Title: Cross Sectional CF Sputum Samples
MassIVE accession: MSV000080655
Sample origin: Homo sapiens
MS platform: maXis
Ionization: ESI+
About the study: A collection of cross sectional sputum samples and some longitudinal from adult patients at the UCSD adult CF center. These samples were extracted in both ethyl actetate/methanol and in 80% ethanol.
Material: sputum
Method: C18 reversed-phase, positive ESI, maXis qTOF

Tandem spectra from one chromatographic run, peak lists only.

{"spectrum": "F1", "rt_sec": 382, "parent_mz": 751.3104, "peaks": [[96.919,6],[109.105,7],[119.086,6],[130.055,6],[146.989,8],[189.164,5],[252.894,6],[283.892,6],[286.207,5],[319.144,7],[320.114,6],[337.103,63],[338.108,16],[338.302,19],[339.169,8],[339.303,8],[341.215,6],[378.216,6],[387.301,6],[409.890,7],[437.191,100],[438.195,21],[438.249,7],[438.418,6],[439.199,8],[441.244,6],[458.229,6],[525.016,7]]}

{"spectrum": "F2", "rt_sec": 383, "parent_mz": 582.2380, "peaks": [[104.103,15],[167.105,10],[175.030,12],[204.982,10],[210.964,16],[213.043,13],[251.060,10],[265.160,11],[293.082,13],[303.128,11],[318.846,12],[321.207,10],[322.077,12],[325.156,15],[332.010,10],[339.268,14],[342.984,12],[403.080,11],[410.208,13],[417.999,16],[418.162,12],[435.857,10],[437.191,100],[437.286,9],[438.192,13],[439.221,12],[443.050,15],[516.298,11]]}

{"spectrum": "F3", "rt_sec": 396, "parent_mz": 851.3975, "peaks": [[184.072,11],[207.165,6],[288.914,5],[312.802,6],[356.197,6],[369.702,5],[416.046,5],[428.181,5],[437.192,100],[437.254,8],[437.270,6],[438.196,41],[439.203,11],[459.256,5],[518.318,13],[518.432,5],[528.739,6],[530.176,6],[545.063,6],[545.867,6],[556.240,6],[592.235,5],[640.131,5],[643.586,5],[679.735,5],[788.499,5],[808.023,6],[833.995,6]]}

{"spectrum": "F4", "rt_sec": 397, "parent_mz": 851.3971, "peaks": [[80.954,12],[104.102,11],[120.080,11],[257.281,10],[283.011,12],[294.145,11],[305.774,10],[348.202,10],[372.854,10],[415.908,10],[437.190,100],[438.197,44],[438.267,11],[439.038,13],[439.187,11],[440.180,10],[506.766,12],[518.316,31],[534.385,12],[551.141,13],[576.505,12],[591.563,10],[602.271,10],[639.210,13],[794.622,10],[807.994,30],[808.524,13],[836.091,10]]}

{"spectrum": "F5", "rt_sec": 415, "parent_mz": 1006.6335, "peaks": [[104.108,14],[104.847,6],[105.110,5],[184.072,10],[269.032,5],[318.928,4],[353.894,4],[390.300,5],[483.357,4],[505.330,4],[507.335,4],[521.878,4],[522.352,100],[522.559,4],[523.357,29],[525.372,4],[528.740,4],[529.264,6],[544.338,9],[545.348,5],[573.775,4],[585.184,4],[602.287,5],[609.431,4],[670.093,4],[695.431,4],[839.665,4],[1004.722,4]]}

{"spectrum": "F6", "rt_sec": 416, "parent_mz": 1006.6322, "peaks": [[87.097,7],[89.111,7],[104.105,7],[105.114,6],[184.069,8],[208.093,7],[269.904,6],[365.027,6],[404.787,6],[478.357,8],[505.349,6],[521.306,7],[522.353,100],[523.365,32],[524.304,7],[524.360,8],[526.188,6],[529.284,6],[531.234,7],[544.333,16],[545.336,6],[560.393,6],[585.206,5],[602.307,5],[639.222,6],[694.257,6],[726.962,6],[755.537,6]]}

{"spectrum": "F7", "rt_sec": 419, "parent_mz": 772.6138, "peaks": [[81.077,7],[84.984,9],[89.058,7],[123.116,9],[133.086,12],[135.003,8],[146.989,8],[181.134,9],[184.073,100],[195.005,8],[202.960,8],[256.816,9],[316.172,8],[331.185,9],[415.292,10],[419.007,9],[421.220,9],[438.168,7],[446.794,8],[467.866,8],[485.259,8],[515.137,8],[535.273,9],[548.140,9],[565.538,9],[658.294,7],[661.460,8],[697.927,8]]}

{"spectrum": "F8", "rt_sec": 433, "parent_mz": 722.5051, "peaks": [[90.062,12],[105.067,14],[120.973,17],[121.069,14],[129.069,13],[133.084,15],[136.123,14],[149.137,13],[165.089,12],[176.067,16],[177.066,14],[177.111,37],[184.073,100],[185.080,13],[186.076,15],[191.141,14],[217.904,15],[247.215,12],[291.145,12],[337.279,12],[338.280,16],[359.001,12],[387.250,14],[462.832,15],[484.855,13],[556.268,13],[628.271,12],[719.466,15]]}

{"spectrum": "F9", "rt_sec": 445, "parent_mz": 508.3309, "peaks": [[81.068,30],[95.086,35],[112.048,24],[133.090,31],[134.020,21],[139.146,24],[144.035,23],[153.125,31],[155.003,27],[173.013,27],[180.987,34],[195.102,28],[229.050,37],[243.123,32],[245.096,28],[261.894,23],[337.330,31],[339.288,25],[365.136,23],[368.346,34],[403.196,28],[409.198,21],[411.287,26],[422.220,23],[428.670,23],[478.695,27],[492.277,24],[508.335,100]]}

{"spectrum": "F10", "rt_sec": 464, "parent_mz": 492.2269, "peaks": [[87.893,5],[87.968,5],[98.093,5],[98.986,5],[116.998,5],[144.931,6],[148.865,6],[148.936,5],[155.011,8],[165.851,6],[184.074,4],[199.107,5],[226.246,5],[227.045,5],[256.014,100],[256.064,5],[257.017,11],[258.012,64],[258.053,5],[259.011,5],[260.007,6],[299.247,6],[308.007,6],[341.303,10],[425.068,5],[443.795,5],[479.235,4],[492.230,15]]}

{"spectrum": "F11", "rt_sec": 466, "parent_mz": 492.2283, "peaks": [[140.064,9],[147.114,7],[155.009,19],[160.970,8],[162.129,8],[164.926,10],[166.025,9],[167.044,8],[169.103,7],[187.160,7],[187.985,8],[211.034,9],[212.982,11],[234.266,12],[256.017,100],[257.018,15],[258.014,79],[259.013,12],[259.102,9],[260.010,17],[273.939,7],[286.904,7],[338.350,8],[338.972,7],[363.168,10],[411.263,9],[489.204,8],[492.230,11]]}

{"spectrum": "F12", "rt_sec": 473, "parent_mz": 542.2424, "peaks": [[86.059,8],[92.115,7],[102.091,8],[142.947,5],[155.115,6],[158.973,5],[162.076,7],[169.089,6],[176.065,8],[197.079,5],[203.048,5],[210.982,8],[254.978,6],[256.014,100],[256.066,8],[257.015,18],[258.010,51],[259.012,15],[260.001,9],[267.899,5],[270.278,30],[298.164,5],[355.316,5],[375.087,8],[452.138,6],[539.430,6],[540.415,7],[542.244,10]]}

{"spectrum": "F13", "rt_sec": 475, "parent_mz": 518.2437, "peaks": [[62.005,3],[84.012,3],[169.051,3],[175.965,3],[233.154,3],[255.756,3],[255.922,3],[256.013,100],[257.015,15],[257.062,5],[258.013,43],[259.018,2],[259.820,4],[259.973,4],[260.012,15],[260.955,3],[311.141,3],[313.276,3],[320.047,4],[350.870,3],[355.031,3],[368.891,3],[378.874,4],[384.357,3],[403.891,4],[437.240,3],[516.320,3],[518.240,9]]}

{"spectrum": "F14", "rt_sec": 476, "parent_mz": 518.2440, "peaks": [[88.113,5],[124.013,3],[164.107,5],[167.795,3],[180.938,3],[194.788,4],[210.984,4],[214.898,4],[215.989,3],[227.854,4],[231.993,3],[255.715,4],[255.747,3],[256.014,100],[257.017,23],[258.010,92],[259.015,9],[259.057,4],[260.011,10],[284.354,3],[325.095,3],[343.235,3],[346.342,3],[347.349,5],[349.929,3],[364.350,3],[388.178,4],[484.817,3]]}

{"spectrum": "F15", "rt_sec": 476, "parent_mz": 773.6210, "peaks": [[49.966,3],[79.895,3],[109.102,4],[125.002,4],[138.057,4],[157.082,3],[180.025,4],[184.073,100],[185.073,17],[186.076,3],[195.002,3],[201.160,3],[218.917,4],[227.237,3],[230.983,3],[254.835,3],[273.968,3],[307.295,3],[323.163,3],[337.268,3],[339.298,3],[397.135,4],[444.842,3],[465.736,3],[586.535,4],[711.044,3],[769.506,3],[773.622,3]]}

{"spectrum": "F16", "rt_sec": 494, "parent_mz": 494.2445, "peaks": [[153.182,2],[162.945,2],[165.023,2],[183.967,2],[186.980,2],[188.981,2],[189.082,2],[207.159,2],[210.985,2],[224.056,2],[232.017,2],[232.914,2],[234.087,2],[245.071,2],[255.258,2],[256.015,100],[256.053,7],[257.016,9],[258.011,70],[259.014,8],[260.013,5],[260.987,2],[277.000,2],[283.175,2],[315.921,2],[322.340,2],[405.751,2],[494.240,12]]}

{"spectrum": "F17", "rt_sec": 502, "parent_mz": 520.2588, "peaks": [[56.938,3],[86.093,3],[109.107,3],[135.010,2],[166.025,2],[168.037,3],[187.985,3],[189.014,2],[214.011,3],[219.934,3],[240.200,3],[245.887,2],[246.018,3],[255.767,3],[256.015,100],[257.017,15],[257.856,2],[258.012,59],[259.017,4],[259.285,3],[260.009,5],[296.153,2],[299.047,2],[300.917,3],[349.355,3],[353.269,3],[436.177,3],[520.258,9]]}

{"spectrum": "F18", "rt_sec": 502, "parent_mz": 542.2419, "peaks": [[89.062,11],[123.114,8],[134.019,9],[151.010,8],[164.931,9],[185.077,9],[203.039,8],[212.104,7],[240.240,9],[270.207,6],[278.003,10],[279.997,8],[288.303,7],[288.925,10],[298.319,7],[299.316,8],[312.144,5],[327.196,6],[385.231,6],[395.296,6],[402.199,9],[439.888,6],[463.187,7],[477.904,6],[491.365,6],[499.305,7],[527.638,12],[542.242,100]]}

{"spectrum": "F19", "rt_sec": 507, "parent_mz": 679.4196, "peaks": [[135.003,7],[144.924,6],[176.026,7],[184.074,20],[219.169,7],[232.099,7],[265.153,6],[267.120,8],[268.130,8],[269.130,9],[315.003,7],[322.010,7],[324.186,9],[325.200,6],[325.264,7],[350.052,8],[351.176,7],[353.271,9],[380.245,7],[474.322,7],[532.242,8],[551.594,8],[555.270,7],[664.286,8],[676.210,8],[676.552,6],[677.406,18],[679.418,100]]}

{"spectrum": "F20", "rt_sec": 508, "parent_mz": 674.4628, "peaks": [[160.975,14],[163.111,16],[184.071,100],[205.124,14],[219.171,21],[219.206,24],[243.071,14],[250.919,16],[263.105,15],[267.121,49],[268.126,20],[271.162,13],[323.185,78],[324.195,22],[349.223,14],[415.177,60],[430.747,14],[433.187,34],[434.184,23],[470.140,14],[471.239,48],[472.241,17],[489.248,16],[527.305,36],[527.387,14],[528.301,16],[545.308,23],[546.306,21]]}

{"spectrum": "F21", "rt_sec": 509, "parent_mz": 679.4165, "peaks": [[148.083,8],[164.005,8],[176.060,8],[184.073,24],[208.893,10],[214.115,7],[219.168,7],[231.978,7],[269.081,8],[275.250,8],[293.705,9],[312.004,8],[324.182,7],[325.206,7],[341.201,8],[360.845,8],[379.199,9],[434.190,8],[435.206,8],[472.237,12],[494.556,7],[506.171,9],[529.296,8],[671.107,12],[677.270,9],[677.301,9],[677.401,23],[679.419,100]]}

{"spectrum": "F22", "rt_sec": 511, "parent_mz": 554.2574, "peaks": [[119.082,6],[120.086,6],[121.093,9],[133.100,7],[155.011,6],[162.053,10],[181.088,6],[184.070,6],[205.072,7],[205.101,6],[229.071,7],[232.078,7],[233.033,6],[242.092,8],[263.918,7],[325.228,7],[337.100,6],[383.165,7],[405.186,6],[419.180,27],[419.329,7],[420.205,6],[462.361,7],[467.247,6],[468.210,6],[546.312,6],[552.449,6],[554.261,100]]}

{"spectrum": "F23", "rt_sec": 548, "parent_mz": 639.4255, "peaks": [[113.871,10],[165.069,10],[166.082,12],[183.081,10],[201.045,100],[202.049,18],[203.044,42],[203.955,11],[217.151,9],[226.949,12],[242.851,18],[244.850,10],[247.154,11],[249.083,12],[249.126,10],[263.244,10],[267.184,11],[280.233,9],[282.116,10],[287.126,12],[409.283,9],[415.260,10],[437.371,17],[449.151,14],[471.266,9],[539.966,10],[581.276,11],[585.275,9]]}

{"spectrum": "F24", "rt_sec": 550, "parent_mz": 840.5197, "peaks": [[86.094,11],[105.073,13],[117.092,12],[135.056,19],[146.983,21],[151.144,11],[174.953,14],[184.075,100],[185.074,12],[244.091,11],[321.318,14],[404.906,11],[478.330,11],[572.280,14],[600.507,12],[649.525,11],[653.540,21],[655.560,12],[663.061,11],[670.550,14],[744.430,13],[766.570,11],[775.573,12],[780.554,29],[781.543,15],[782.570,25],[784.592,42],[806.584,15]]}

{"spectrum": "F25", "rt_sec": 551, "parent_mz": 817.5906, "peaks": [[86.096,4],[87.101,5],[127.152,5],[146.982,7],[147.098,5],[148.984,8],[149.132,4],[184.074,100],[185.079,13],[185.104,6],[283.999,4],[292.099,4],[341.311,4],[577.581,4],[594.724,4],[615.552,6],[634.508,4],[697.487,5],[755.563,4],[756.547,17],[757.512,6],[757.562,9],[758.545,6],[761.543,8],[767.602,6],[772.818,4],[782.559,4],[815.747,4]]}

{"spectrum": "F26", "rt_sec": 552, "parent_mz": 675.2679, "peaks": [[75.078,10],[163.037,12],[184.071,24],[244.094,11],[272.148,13],[313.269,14],[353.048,11],[355.001,11],[356.065,11],[360.135,14],[370.929,15],[407.140,29],[409.129,10],[425.158,16],[448.165,10],[469.260,13],[469.514,11],[479.256,16],[541.152,12],[543.154,14],[544.153,21],[599.203,11],[620.239,11],[634.805,10],[654.282,16],[655.288,11],[655.333,12],[675.262,100]]}

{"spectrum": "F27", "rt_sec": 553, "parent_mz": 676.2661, "peaks": [[99.021,13],[135.084,17],[135.121,14],[149.028,16],[149.130,14],[184.071,80],[185.074,16],[185.191,14],[216.088,16],[291.871,15],[306.073,15],[313.287,11],[332.093,14],[351.146,13],[361.268,12],[406.371,12],[407.057,13],[407.141,100],[408.147,16],[409.181,13],[533.246,13],[551.318,11],[551.776,12],[597.208,13],[601.237,14],[656.288,12],[674.474,14],[676.265,98]]}

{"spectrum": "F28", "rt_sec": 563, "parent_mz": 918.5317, "peaks": [[146.988,48],[184.071,40],[246.926,38],[267.999,36],[280.165,37],[305.976,36],[315.002,38],[356.654,43],[377.038,48],[431.171,38],[477.960,34],[496.892,47],[617.583,50],[698.499,38],[723.479,62],[725.503,41],[725.669,35],[726.543,100],[780.599,35],[782.436,38],[782.573,100],[783.575,71],[784.549,38],[793.589,54],[798.538,36],[806.535,45],[808.619,35],[849.212,36]]}

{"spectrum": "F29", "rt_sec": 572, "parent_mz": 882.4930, "peaks": [[146.981,16],[177.119,19],[184.073,100],[185.075,21],[226.033,20],[227.209,20],[285.001,17],[305.981,62],[327.008,16],[367.145,17],[499.222,19],[551.491,18],[577.518,18],[578.531,20],[595.465,20],[602.517,29],[605.555,18],[734.579,21],[756.550,31],[757.568,23],[758.557,16],[767.588,41],[768.497,17],[810.591,21],[811.409,18],[811.551,15],[829.482,17],[882.493,40]]}

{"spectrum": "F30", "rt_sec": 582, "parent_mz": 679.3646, "peaks": [[133.063,13],[147.018,14],[147.120,13],[165.033,13],[176.063,13],[213.162,18],[215.145,25],[271.206,36],[279.114,42],[281.132,13],[298.127,14],[323.138,16],[335.107,14],[335.175,29],[400.280,13],[453.116,20],[509.181,100],[510.188,37],[565.241,46],[566.254,13],[607.377,13],[613.034,13],[621.311,75],[622.313,23],[643.287,67],[644.308,20],[675.332,14],[676.319,73]]}

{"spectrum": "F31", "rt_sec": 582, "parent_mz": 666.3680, "peaks": [[94.992,7],[117.093,10],[124.122,8],[169.848,8],[193.041,9],[197.124,9],[201.172,7],[215.134,12],[216.159,8],[223.048,18],[263.002,8],[271.208,16],[272.211,8],[279.114,18],[335.178,26],[406.681,9],[433.153,11],[468.233,8],[508.052,7],[509.187,35],[510.187,15],[511.204,14],[565.256,27],[566.252,11],[621.309,100],[621.437,8],[622.316,41],[623.312,8]]}

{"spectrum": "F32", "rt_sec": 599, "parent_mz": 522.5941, "peaks": [[83.087,7],[91.052,6],[102.093,7],[112.853,7],[131.075,7],[140.073,7],[149.927,7],[177.113,10],[179.146,7],[184.885,9],[227.205,6],[270.275,12],[271.283,7],[281.245,7],[282.272,6],[285.303,6],[297.331,7],[321.228,6],[350.360,7],[379.175,8],[381.342,8],[382.339,7],[466.259,8],[480.440,7],[519.410,7],[520.434,7],[520.579,33],[522.592,100]]}

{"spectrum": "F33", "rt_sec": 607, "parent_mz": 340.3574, "peaks": [[100.074,10],[118.050,10],[150.064,9],[172.115,10],[173.068,11],[184.891,7],[188.198,7],[197.093,9],[215.096,7],[217.063,8],[223.076,10],[237.117,9],[242.062,13],[255.131,6],[256.122,7],[257.151,13],[258.114,8],[279.122,12],[283.135,5],[284.304,8],[296.164,9],[296.214,8],[296.368,6],[297.050,5],[302.284,8],[336.261,7],[338.343,6],[340.355,100]]}

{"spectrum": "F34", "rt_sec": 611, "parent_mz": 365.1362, "peaks": [[111.120,93],[150.069,43],[168.037,57],[184.876,72],[189.118,96],[227.024,75],[230.108,50],[238.095,59],[245.071,100],[263.076,38],[276.115,99],[321.144,53],[350.186,56]]}

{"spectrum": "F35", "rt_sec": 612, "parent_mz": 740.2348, "peaks": [[95.087,13],[97.104,14],[135.019,12],[147.018,12],[164.006,15],[167.075,15],[169.101,14],[184.073,100],[184.108,12],[185.075,49],[186.080,13],[344.761,19],[351.068,13],[378.016,14],[386.270,13],[392.018,12],[442.724,15],[467.338,12],[577.517,12],[602.507,19],[667.492,12],[681.473,17],[695.467,14],[699.205,78],[700.209,41],[700.294,15],[701.199,78],[701.414,14]]}

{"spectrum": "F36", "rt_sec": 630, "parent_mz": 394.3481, "peaks": [[74.105,16],[82.944,16],[93.059,12],[111.017,9],[111.080,13],[118.072,11],[134.095,13],[151.010,11],[158.969,12],[167.042,14],[172.115,12],[208.897,14],[216.142,9],[224.882,14],[247.127,13],[253.084,11],[254.139,10],[279.694,10],[281.756,14],[282.892,11],[288.230,12],[322.254,13],[323.249,13],[324.264,10],[337.174,11],[348.133,10],[384.666,12],[394.346,100]]}

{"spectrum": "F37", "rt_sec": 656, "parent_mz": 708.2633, "peaks": [[135.005,6],[147.013,5],[184.084,8],[220.889,6],[233.020,12],[250.918,6],[255.928,6],[261.067,7],[335.066,5],[340.132,6],[409.149,7],[495.261,8],[571.068,6],[576.191,7],[613.163,7],[652.201,6],[653.202,7],[663.455,9],[664.453,6],[667.236,100],[668.237,42],[669.235,66],[670.234,32],[671.245,9],[671.910,6],[686.242,18],[687.257,11],[708.266,8]]}

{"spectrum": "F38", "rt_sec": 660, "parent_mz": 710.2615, "peaks": [[162.056,11],[184.888,9],[187.084,10],[216.027,10],[234.030,10],[237.117,11],[269.959,9],[309.223,11],[345.238,9],[419.118,9],[420.882,10],[447.245,10],[607.378,10],[608.396,16],[610.389,10],[616.662,10],[663.451,15],[667.238,100],[668.239,60],[668.747,13],[669.238,78],[670.240,45],[671.232,18],[685.238,11],[686.256,10],[687.255,12],[707.477,12],[708.266,12]]}

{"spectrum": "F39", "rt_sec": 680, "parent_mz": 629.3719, "peaks": [[87.977,14],[90.974,12],[98.920,11],[104.010,14],[147.117,11],[158.963,18],[169.152,12],[173.042,12],[176.070,11],[180.896,10],[216.925,14],[218.100,14],[286.237,15],[288.941,11],[338.112,14],[341.953,11],[353.205,13],[362.921,11],[376.262,11],[381.692,12],[432.266,12],[439.925,11],[446.853,13],[471.265,14],[553.032,11],[554.323,13],[627.528,11],[629.369,100]]}

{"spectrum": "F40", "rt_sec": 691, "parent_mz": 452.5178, "peaks": [[90.982,12],[107.961,11],[132.987,17],[133.066,12],[152.008,15],[167.038,16],[176.062,14],[179.822,10],[189.005,15],[193.122,13],[196.089,18],[210.139,13],[215.980,13],[216.919,10],[217.077,11],[220.951,10],[228.265,15],[257.023,13],[263.008,10],[281.131,10],[285.249,10],[347.234,15],[380.841,13],[392.301,8],[393.136,11],[450.330,10],[450.470,8],[452.519,100]]}

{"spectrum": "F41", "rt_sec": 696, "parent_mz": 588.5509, "peaks": [[80.963,43],[83.056,41],[118.082,38],[158.023,41],[161.131,36],[168.055,47],[176.071,66],[190.032,39],[216.925,100],[218.921,41],[223.177,46],[223.950,38],[226.946,38],[251.168,39],[255.925,36],[256.817,66],[256.919,46],[266.850,36],[329.299,38],[341.190,39],[354.893,41],[358.987,40],[437.790,36],[477.257,37],[585.102,36],[585.535,39],[586.377,43],[588.551,91]]}

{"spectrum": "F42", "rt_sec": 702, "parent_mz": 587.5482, "peaks": [[91.980,8],[107.966,6],[148.006,6],[158.963,11],[162.998,6],[163.050,7],[177.066,5],[207.122,8],[213.917,8],[216.074,6],[216.932,8],[226.951,8],[228.002,7],[230.017,6],[254.049,7],[257.961,6],[279.199,6],[280.073,6],[283.252,5],[295.893,6],[318.197,6],[324.888,6],[350.223,7],[357.143,6],[360.136,6],[383.874,7],[515.363,7],[587.548,100]]}

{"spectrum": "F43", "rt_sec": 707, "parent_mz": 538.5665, "peaks": [[90.976,15],[123.120,12],[134.014,11],[140.081,14],[160.030,12],[176.062,20],[189.022,12],[216.924,11],[218.919,12],[227.252,12],[254.288,18],[256.271,12],[259.006,14],[266.911,13],[281.293,12],[282.281,46],[282.317,11],[283.272,12],[284.113,16],[284.296,12],[299.096,12],[327.196,11],[329.158,11],[349.138,12],[492.542,12],[493.553,14],[536.578,100],[536.646,27]]}

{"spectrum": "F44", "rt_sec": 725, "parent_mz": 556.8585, "peaks": [[80.946,31],[87.973,29],[135.007,28],[138.906,27],[148.034,27],[158.964,47],[162.051,27],[163.970,24],[175.030,26],[189.038,28],[195.074,33],[215.995,26],[216.917,42],[217.080,26],[218.920,29],[226.951,45],[255.226,26],[261.958,29],[283.256,25],[284.270,33],[293.994,44],[294.984,30],[426.281,28],[460.013,25],[508.539,100],[509.539,45],[531.246,25],[555.349,36]]}

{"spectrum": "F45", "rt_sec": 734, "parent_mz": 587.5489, "peaks": [[80.950,5],[83.064,5],[89.064,4],[90.978,8],[104.010,4],[119.999,5],[120.087,4],[120.981,6],[124.093,5],[132.985,5],[136.105,4],[158.964,5],[162.996,4],[184.105,5],[200.946,4],[215.137,4],[216.922,5],[218.941,4],[219.059,4],[224.980,4],[234.014,5],[242.901,4],[274.110,4],[278.993,4],[332.902,4],[392.952,4],[511.373,4],[587.549,100]]}

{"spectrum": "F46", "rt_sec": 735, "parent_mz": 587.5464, "peaks": [[90.976,6],[134.094,8],[147.012,8],[158.962,12],[175.053,8],[182.966,7],[190.899,7],[191.033,6],[192.032,6],[200.951,6],[216.921,15],[218.919,9],[226.955,6],[256.950,7],[258.012,8],[264.852,7],[273.870,6],[278.966,12],[286.113,7],[309.274,6],[314.178,6],[325.206,7],[337.093,7],[419.235,8],[472.349,7],[585.217,7],[585.404,6],[587.546,100]]}

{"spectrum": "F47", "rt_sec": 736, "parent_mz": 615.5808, "peaks": [[96.919,13],[110.074,11],[161.118,11],[206.893,11],[210.956,11],[216.923,25],[218.922,13],[239.093,18],[241.096,16],[242.092,11],[266.998,12],[270.979,11],[286.057,11],[287.005,14],[295.903,12],[299.065,11],[301.061,16],[302.055,17],[317.881,11],[336.017,12],[348.970,11],[355.072,15],[357.071,24],[358.061,32],[359.047,13],[370.815,12],[489.068,11],[615.578,100]]}

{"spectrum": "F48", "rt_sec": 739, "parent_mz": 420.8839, "peaks": [[80.948,44],[82.944,31],[94.026,32],[106.006,32],[148.931,37],[158.965,100],[159.968,30],[171.027,33],[176.064,37],[190.020,56],[200.200,31],[213.929,32],[216.923,89],[217.130,36],[218.917,59],[226.946,66],[227.975,29],[233.026,30],[237.978,35],[286.992,32],[296.150,34],[302.257,32],[316.176,35],[321.139,35],[330.997,30],[354.219,30],[419.276,29],[419.375,29]]}

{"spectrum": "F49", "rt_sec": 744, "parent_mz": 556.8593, "peaks": [[90.981,44],[105.083,40],[106.088,48],[117.071,46],[120.001,38],[135.000,43],[138.904,40],[158.966,100],[174.867,37],[176.070,42],[178.086,37],[184.885,42],[196.866,41],[206.894,46],[216.890,46],[216.923,93],[218.929,37],[226.952,84],[236.028,37],[241.097,43],[278.919,41],[283.265,35],[311.291,37],[374.229,44],[465.517,35],[478.786,41],[509.533,56],[553.659,37]]}

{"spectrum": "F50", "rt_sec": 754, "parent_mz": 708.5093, "peaks": [[162.995,11],[176.067,11],[193.996,10],[208.884,10],[210.050,11],[216.922,14],[226.952,18],[233.021,12],[244.045,10],[266.849,10],[295.887,10],[441.212,11],[495.189,10],[495.268,49],[495.338,13],[496.264,12],[520.276,10],[551.326,100],[551.413,11],[552.333,24],[607.390,95],[608.391,25],[609.388,16],[624.114,11],[663.455,58],[663.563,23],[664.453,27],[708.510,11]]}

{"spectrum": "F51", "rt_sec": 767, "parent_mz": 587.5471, "peaks": [[80.952,16],[89.060,15],[128.972,12],[147.014,13],[158.963,16],[160.036,12],[172.126,14],[176.089,14],[191.009,15],[204.066,11],[216.923,31],[218.930,13],[226.948,14],[233.027,15],[244.841,12],[260.951,16],[264.853,12],[266.281,15],[276.882,14],[313.017,16],[316.940,18],[343.077,12],[394.886,11],[436.959,13],[554.957,12],[582.883,15],[585.463,15],[587.550,100]]}

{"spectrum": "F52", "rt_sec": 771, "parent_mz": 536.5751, "peaks": [[80.959,12],[82.946,11],[87.979,9],[90.977,11],[104.008,9],[153.017,9],[162.054,10],[163.001,9],[181.059,11],[195.975,13],[196.987,12],[206.886,9],[216.923,17],[257.008,11],[260.808,9],[275.913,10],[276.336,10],[282.281,42],[284.296,12],[287.066,11],[299.299,29],[300.321,9],[422.200,11],[479.148,10],[494.075,11],[520.602,10],[534.555,13],[536.576,100]]}

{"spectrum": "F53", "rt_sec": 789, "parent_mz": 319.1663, "peaks": [[107.059,15],[125.089,12],[143.075,8],[150.071,11],[173.971,12],[181.128,11],[182.074,13],[184.894,11],[197.091,11],[212.102,21],[213.113,20],[214.122,12],[218.168,12],[220.022,10],[236.103,13],[237.113,37],[238.107,19],[250.110,10],[251.149,10],[259.093,14],[260.118,9],[261.108,9],[263.115,20],[278.103,9],[278.138,19],[280.156,13],[302.144,20],[319.168,100]]}
